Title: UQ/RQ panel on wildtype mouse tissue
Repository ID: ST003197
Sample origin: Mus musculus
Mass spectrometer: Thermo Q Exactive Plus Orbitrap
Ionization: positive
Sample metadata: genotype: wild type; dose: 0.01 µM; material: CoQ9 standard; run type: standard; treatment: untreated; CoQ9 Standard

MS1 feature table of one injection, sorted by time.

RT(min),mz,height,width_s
9.73,730.7,9.9e3,2
9.73,693.6,9.8e3,2
9.73,652.7,9.1e3,1
9.73,604.8,1.8e4,2
9.73,691.7,1.6e4,2
9.73,647.7,1.5e4,2
9.73,829.6,1.3e4,3
9.73,637.7,1.3e4,2
9.73,757.7,1.2e4,2
9.73,692.7,1.2e4,3
9.73,772.6,1.2e4,5
9.73,794.6,1.2e4,3
9.73,719.7,1.2e4,2
9.73,615.8,1.1e4,1
9.73,657.0,1.1e4,2
9.73,646.8,1.0e4,1
9.73,695.7,9.6e3,1
9.73,611.8,8.7e3,1
9.73,738.7,8.5e3,2
9.73,841.7,2.1e4,2
9.73,827.6,1.6e4,3
9.73,670.7,1.5e4,1
9.73,756.7,1.4e4,2
9.73,824.6,1.4e4,2
9.73,805.6,1.4e4,2
9.73,643.7,1.4e4,2
9.73,818.6,1.3e4,3
9.73,608.8,1.3e4,2
9.73,686.7,1.3e4,1
9.73,718.7,1.2e4,3
9.73,672.8,1.1e4,1
9.73,743.7,1.1e4,2
9.73,852.6,1.1e4,5
9.73,642.7,1.0e4,2
9.73,621.4,9.8e3,2
9.73,727.7,9.8e3,3
9.73,702.7,9.4e3,1
9.73,698.8,9.2e3,2
9.73,664.7,8.8e3,1
9.74,689.7,2.0e4,2
9.74,617.8,1.6e4,1
9.74,678.7,1.4e4,1
9.74,713.7,1.2e4,2
9.74,715.7,1.2e4,2
9.74,716.7,1.1e4,1
9.74,616.8,1.1e4,2
9.74,614.8,1.1e4,1
9.74,711.7,1.1e4,2
9.74,754.7,1.0e4,1
9.74,698.7,9.3e3,4
9.74,605.8,1.4e4,2
9.74,866.7,1.1e4,3
9.74,612.7,1.1e4,1
9.74,687.7,1.0e4,2
9.74,606.9,1.0e4,1
9.74,803.6,9.8e3,6
9.74,751.7,9.4e3,1
9.74,648.7,9.2e3,2
9.74,840.7,1.9e4,1
9.74,618.8,1.7e4,1
9.74,907.6,1.3e4,2
9.74,863.6,1.3e4,2
9.74,817.6,1.2e4,3
9.74,882.6,1.0e4,1
9.74,740.7,9.7e3,2
9.74,653.8,9.2e3,2
9.74,612.7,2.6e4,3
9.74,893.7,2.5e4,2
9.74,615.1,9.3e3,2
9.74,684.7,8.8e3,3
9.75,603.5,4.7e4,2
9.75,773.7,9.4e3,1
9.75,627.6,4.2e4,1
9.75,834.6,3.1e4,8
9.75,601.6,2.8e4,1
9.75,641.4,1.1e4,3
9.75,701.4,4.3e4,4
9.75,870.7,1.2e4,1
9.75,785.6,2.3e4,16
9.75,783.6,1.9e4,10
9.75,768.6,1.4e4,7
9.75,606.5,1.2e4,1
9.76,603.5,4.5e4,3
9.76,840.6,1.3e4,4
9.76,947.5,1.2e4,3
9.76,759.6,4.1e4,4
9.76,806.6,2.8e4,11
9.76,801.7,2.2e4,3
9.76,605.6,2.2e4,1
9.76,838.6,2.1e4,1
9.76,782.6,3.2e4,7
9.76,943.5,3.1e4,10
9.76,685.4,2.1e4,3
9.76,735.6,1.1e4,6
9.77,840.6,1.6e4,2
9.77,926.5,1.4e4,4
9.77,784.6,4.0e4,9
9.77,663.5,3.9e4,11
9.77,601.5,2.6e4,1
9.77,651.5,2.4e4,9
9.77,946.5,2.0e4,4
9.77,605.6,2.4e4,1
9.78,925.5,2.0e4,5
9.78,817.7,1.4e4,16
9.78,734.6,2.5e4,15
9.78,605.5,2.7e4,4
9.79,886.5,9.6e3,11
9.79,879.5,1.1e4,9
9.79,859.5,1.7e4,8
9.79,603.6,3.4e4,1
9.79,880.5,1.1e4,7
9.80,601.5,3.2e4,14
9.80,626.5,1.3e4,3
9.80,600.5,9.2e3,9
9.80,801.7,2.5e4,3
9.81,625.5,2.3e4,9
9.81,790.6,2.2e4,2
9.81,701.4,3.3e4,3
9.81,602.5,1.3e4,1
9.82,604.5,1.4e4,6
9.82,626.5,1.2e4,2
9.82,782.6,2.2e4,1
9.82,885.5,1.2e4,12
9.82,939.5,1.1e4,7
9.83,851.5,9.3e3,4
9.83,629.5,4.5e4,3
9.83,800.6,1.7e4,10
9.84,942.5,2.9e4,11
9.84,876.5,1.4e4,8
9.84,605.5,2.1e4,3
9.84,631.6,8.9e3,5
9.84,782.6,2.3e4,2
9.84,602.5,1.1e4,4
9.85,878.5,1.5e4,8
9.85,801.7,2.0e4,7
9.85,850.5,1.1e4,6
9.86,790.6,2.1e4,4
9.86,941.5,4.7e4,11
9.86,768.9,1.1e4,6
9.87,630.5,1.8e4,12
9.88,838.6,8.9e3,2
9.88,758.6,4.8e4,2
9.89,629.5,4.4e4,6
9.89,610.2,1.5e4,6
9.90,605.5,1.7e4,1
9.91,790.6,1.9e4,2
9.92,758.6,5.0e4,1
9.93,610.2,1.6e4,3
9.93,838.6,9.0e3,2
9.93,604.5,1.2e4,3
9.94,610.2,1.9e4,3
9.94,611.2,1.2e4,11
9.95,605.5,1.6e4,1
9.96,801.7,1.8e4,3
9.96,758.6,5.2e4,7
9.96,605.5,1.6e4,2
9.96,890.6,8.8e3,50
9.97,838.7,9.2e3,6
9.97,790.6,1.9e4,5
9.98,603.5,2.4e4,2
9.98,629.5,3.6e4,2
9.99,603.5,2.5e4,1
9.99,669.4,1.2e4,1
9.99,649.4,8.7e3,2
9.99,782.6,2.7e4,8
9.99,790.6,1.7e4,3
10.01,782.6,3.4e4,17
10.01,912.6,1.2e4,5
10.01,834.6,1.6e4,1
10.02,808.6,3.7e4,6
10.02,624.9,1.3e4,1
10.02,780.6,1.0e4,6
10.02,931.5,2.6e4,3
10.02,881.5,1.1e4,4
10.02,644.8,9.7e3,1
10.02,692.8,9.6e3,1
10.02,858.5,1.5e4,5
10.02,634.9,1.4e4,1
10.02,614.8,1.3e4,2
10.02,616.8,9.4e3,1
10.03,910.5,4.2e4,5
10.03,932.5,1.4e4,3
10.03,911.6,2.8e4,6
10.03,834.6,1.4e4,1
10.04,644.5,1.1e4,2
10.04,612.2,1.0e4,13
10.04,878.6,8.6e3,6
10.05,907.3,9.5e3,1
10.05,837.7,8.5e3,2
10.05,908.3,1.0e4,1
10.06,603.5,2.0e4,2
10.06,625.5,8.9e3,2
10.07,907.6,9.1e3,6
10.07,663.5,3.0e4,5
10.07,909.5,4.0e4,2
10.07,925.5,1.6e4,5
10.07,762.6,3.0e4,4
10.07,604.5,9.8e3,6
10.08,605.5,1.3e4,1
10.08,625.5,9.0e3,1
